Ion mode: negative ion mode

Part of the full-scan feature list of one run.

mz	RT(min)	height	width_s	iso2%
792.063	7.24	4.1e0	9	-
270.867	7.26	1.3e1	12	-
457.780	7.26	5.1e0	8	-
800.089	7.28	2.5e1	10	-
144.892	7.28	2.0e1	9	-
115.923	7.30	2.2e1	13	-
296.786	7.30	6.1e0	10	-
248.938	7.31	1.4e1	13	-
240.863	7.31	1.3e1	6	-
174.862	7.31	1.1e1	8	-
220.820	7.31	6.6e0	8	-
178.841	7.33	1.7e1	15	-
418.794	7.33	4.1e0	7	-
200.896	7.35	1.8e1	13	-
307.791	7.35	8.7e0	11	-
250.943	7.36	1.4e1	8	-
118.931	7.36	9.1e0	10	-
163.893	7.38	1.1e1	6	-
401.811	7.38	7.1e0	14	-
117.930	7.41	1.2e1	8	-
187.892	7.41	7.1e0	7	-
112.990	7.43	5.1e0	15	-
216.827	7.43	5.1e0	6	-
136.892	7.47	7.1e0	9	-
184.890	7.47	5.1e0	5	-
112.990	7.47	5.1e0	15	-
146.936	7.48	1.6e1	6	-
142.897	7.48	1.5e1	10	-
148.899	7.52	1.4e1	7	-
100.934	7.52	1.0e1	15	-
103.920	7.52	9.1e0	10	-
101.967	7.52	8.1e0	23	-
302.785	7.53	1.6e1	6	-
598.112	7.55	4.3e0	8	-
104.930	7.57	7.1e0	13	-
189.890	7.57	5.1e0	10	-
700.167	7.58	2.1e1	10	-
1153.356	7.58	4.1e0	8	-
200.892	7.60	1.4e1	15	-
429.792	7.60	6.7e0	20	-
